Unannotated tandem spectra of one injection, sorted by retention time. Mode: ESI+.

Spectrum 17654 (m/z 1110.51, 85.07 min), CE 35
683.021 | 681 / 740.557 | 789 / 818.328 | 159 / 953.140 | 762 / 1015.685 | 436 / 1036.198 | 1000

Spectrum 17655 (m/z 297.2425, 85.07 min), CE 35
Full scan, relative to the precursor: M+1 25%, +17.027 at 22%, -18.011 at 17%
153.066 | 52 / 169.148 | 35 / 183.136 | 44 / 213.184 | 34 / 225.160 | 59 / 237.193 | 49 / 239.047 | 165 / 243.249 | 44 / 251.313 | 51 / 261.130 | 71 / 279.265 | 1000

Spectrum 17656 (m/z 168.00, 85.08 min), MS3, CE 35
108.004 | 348 / 110.150 | 273 / 125.982 | 668 / 126.929 | 113 / 137.818 | 356 / 140.266 | 38 / 149.974 | 1000

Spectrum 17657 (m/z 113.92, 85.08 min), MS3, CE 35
95.837 | 1000

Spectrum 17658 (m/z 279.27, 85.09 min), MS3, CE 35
95.061 | 169 / 123.032 | 90 / 137.004 | 143 / 140.941 | 124 / 147.099 | 114 / 151.217 | 125 / 161.139 | 86 / 163.027 | 77 / 169.186 | 122 / 182.788 | 211 / 184.756 | 141 / 189.093 | 193 / 202.988 | 88 / 221.102 | 317 / 233.158 | 191 / 237.418 | 225 / 243.303 | 430 / 261.358 | 1000

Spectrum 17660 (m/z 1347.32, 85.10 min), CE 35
1086.204 | 1000

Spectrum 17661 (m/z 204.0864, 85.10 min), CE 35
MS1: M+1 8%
95.882 | 240 / 97.052 | 44 / 113.902 | 689 / 125.982 | 204 / 126.998 | 39 / 137.964 | 280 / 144.059 | 228 / 149.971 | 98 / 156.002 | 198 / 162.095 | 41 / 168.026 | 1000 / 185.937 | 341

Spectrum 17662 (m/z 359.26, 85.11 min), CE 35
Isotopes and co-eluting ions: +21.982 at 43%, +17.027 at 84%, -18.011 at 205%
132.917 | 42 / 143.037 | 62 / 180.045 | 48 / 187.207 | 58 / 251.289 | 289 / 265.038 | 121 / 317.353 | 48 / 340.293 | 38 / 341.323 | 1000 / 341.945 | 33

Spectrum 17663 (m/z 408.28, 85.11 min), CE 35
136.842 | 157 / 142.920 | 259 / 161.099 | 64 / 183.020 | 87 / 196.959 | 67 / 212.921 | 113 / 255.260 | 173 / 265.137 | 212 / 274.148 | 61 / 300.786 | 113 / 317.937 | 150 / 323.323 | 466 / 341.364 | 1000 / 358.766 | 318 / 362.230 | 144 / 390.123 | 459 / 390.918 | 756 / 399.876 | 211

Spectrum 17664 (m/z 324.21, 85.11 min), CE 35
212.171 | 42 / 268.227 | 1000 / 306.254 | 31

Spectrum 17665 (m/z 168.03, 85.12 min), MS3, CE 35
109.858 | 1000 / 121.974 | 122 / 123.797 | 49 / 126.070 | 759 / 127.108 | 55 / 137.900 | 393 / 140.173 | 63 / 149.951 | 936

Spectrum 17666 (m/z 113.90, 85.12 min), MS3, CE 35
95.849 | 1000

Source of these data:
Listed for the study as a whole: food metagenome, blank sample
MS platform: LTQ-FT (Thermo Fisher Scientific)
Run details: organism: food metagenome; food: Honey
Project: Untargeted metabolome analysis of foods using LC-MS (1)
